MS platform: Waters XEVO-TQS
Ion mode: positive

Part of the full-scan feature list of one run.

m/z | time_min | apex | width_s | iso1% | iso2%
362.666 | 2.21 | 3.8e7 | 8 | - | -
609.369 | 2.21 | 3.4e7 | 62 | - | -
240.010 | 2.27 | 3.2e7 | 16 | - | -
240.394 | 2.27 | 3.1e7 | 11 | - | -
240.330 | 2.28 | 3.6e7 | 51 | - | -
239.882 | 2.28 | 3.0e7 | 9 | - | -
239.946 | 2.28 | 2.9e7 | 13 | - | -
535.885 | 2.30 | 2.9e7 | 18 | - | -
760.555 | 2.34 | 3.1e7 | 30 | - | -
686.883 | 2.38 | 2.9e7 | 18 | - | -
535.949 | 2.38 | 2.9e7 | 25 | - | -
712.422 | 2.42 | 3.2e7 | 47 | - | -
734.120 | 2.42 | 3.1e7 | 17 | - | -
536.077 | 2.42 | 2.7e7 | 16 | - | -
536.013 | 2.57 | 2.8e7 | 11 | - | -
714.662 | 2.65 | 3.0e7 | 18 | - | -
715.046 | 2.68 | 3.2e7 | 16 | - | -
513.737 | 2.70 | 3.8e7 | 49 | - | -
535.885 | 2.70 | 2.8e7 | 9 | - | -
714.726 | 2.74 | 2.9e7 | 37 | - | -
686.691 | 2.86 | 2.9e7 | 11 | - | -
709.221 | 2.93 | 3.3e7 | 10 | - | -
760.619 | 3.01 | 2.9e7 | 9 | - | -
834.290 | 3.07 | 3.1e7 | 10 | - | -
834.354 | 3.07 | 3.0e7 | 15 | - | -
686.627 | 3.10 | 3.4e7 | 22 | - | -
362.666 | 3.10 | 3.3e7 | 45 | - | -
686.883 | 3.10 | 3.2e7 | 8 | - | -
760.491 | 3.14 | 3.6e7 | 91 | - | -
686.691 | 3.14 | 3.4e7 | 10 | - | -
733.992 | 3.18 | 4.6e7 | 98 | - | -
734.056 | 3.18 | 4.3e7 | 95 | - | -
734.120 | 3.18 | 4.3e7 | 37 | - | -
734.184 | 3.18 | 3.7e7 | 17 | - | -
757.355 | 3.20 | 3.9e7 | 97 | - | -
132.006 | 3.26 | 1.1e8 | 15 | - | -
535.501 | 3.26 | 4.4e7 | 26 | - | -
132.198 | 3.27 | 1.0e8 | 15 | - | -
131.814 | 3.27 | 9.6e7 | 15 | - | -
132.262 | 3.27 | 9.5e7 | 15 | - | -
131.750 | 3.27 | 9.3e7 | 14 | - | -
131.686 | 3.27 | 9.1e7 | 14 | - | -
132.326 | 3.27 | 8.1e7 | 14 | - | -
536.269 | 3.27 | 5.1e7 | 27 | - | -
132.390 | 3.27 | 5.0e7 | 9 | - | -
132.134 | 3.29 | 1.0e8 | 15 | - | -
131.942 | 3.29 | 9.8e7 | 14 | - | -
131.878 | 3.29 | 9.3e7 | 14 | - | -
131.622 | 3.29 | 7.8e7 | 14 | - | -
823.985 | 3.29 | 6.5e7 | 10 | - | -
823.921 | 3.29 | 6.5e7 | 11 | - | -
823.729 | 3.29 | 6.2e7 | 11 | - | -
824.113 | 3.29 | 6.1e7 | 10 | - | -
824.177 | 3.29 | 6.1e7 | 10 | - | -
131.558 | 3.29 | 6.0e7 | 11 | - | -
823.665 | 3.29 | 5.9e7 | 11 | - | -
824.305 | 3.29 | 5.1e7 | 9 | - | -
823.473 | 3.29 | 4.5e7 | 7 | - | -
536.397 | 3.29 | 4.4e7 | 24 | - | -
760.427 | 3.29 | 3.9e7 | 38 | - | -
132.070 | 3.31 | 1.1e8 | 15 | - | -
823.793 | 3.31 | 7.0e7 | 11 | - | -
823.857 | 3.31 | 6.6e7 | 11 | - | -
824.049 | 3.31 | 6.3e7 | 11 | - | -
823.537 | 3.31 | 5.6e7 | 10 | - | -
824.241 | 3.31 | 5.3e7 | 10 | - | -
824.369 | 3.31 | 4.9e7 | 6 | - | -
824.433 | 3.31 | 4.4e7 | 8 | - | -
612.313 | 3.33 | 5.5e7 | 55 | - | -
536.333 | 3.33 | 4.8e7 | 26 | - | -
536.141 | 3.35 | 5.9e7 | 42 | - | -
535.693 | 3.35 | 5.6e7 | 35 | - | -
535.629 | 3.37 | 5.2e7 | 37 | - | -
612.377 | 3.37 | 5.1e7 | 117 | - | -
612.441 | 3.37 | 4.8e7 | 40 | - | -
612.505 | 3.37 | 4.3e7 | 31 | - | -
536.013 | 3.39 | 6.7e7 | 37 | - | -
535.821 | 3.39 | 6.1e7 | 45 | - | -
535.565 | 3.39 | 5.2e7 | 34 | - | -
535.949 | 3.41 | 6.7e7 | 37 | - | -
535.885 | 3.41 | 6.4e7 | 47 | - | -
536.077 | 3.41 | 6.3e7 | 41 | - | -
535.757 | 3.41 | 6.0e7 | 39 | - | -
536.205 | 3.41 | 5.5e7 | 37 | - | -
487.621 | 3.43 | 4.3e7 | 23 | - | -
609.369 | 3.47 | 6.1e7 | 61 | - | -
240.266 | 3.58 | 3.2e7 | 8 | - | -
714.726 | 3.60 | 1.3e8 | 34 | - | -
362.666 | 3.60 | 3.4e7 | 10 | - | -
714.854 | 3.62 | 1.3e8 | 34 | - | -
714.662 | 3.62 | 1.3e8 | 33 | - | -
714.598 | 3.62 | 1.3e8 | 33 | - | -
714.918 | 3.62 | 1.3e8 | 34 | - | -
714.534 | 3.62 | 1.3e8 | 32 | - | -
714.982 | 3.62 | 1.3e8 | 34 | - | -
714.470 | 3.62 | 1.3e8 | 31 | - | -
715.046 | 3.62 | 1.3e8 | 33 | - | -
714.790 | 3.62 | 1.3e8 | 34 | - | -
715.110 | 3.62 | 1.3e8 | 33 | - | -
715.174 | 3.62 | 1.3e8 | 32 | - | -
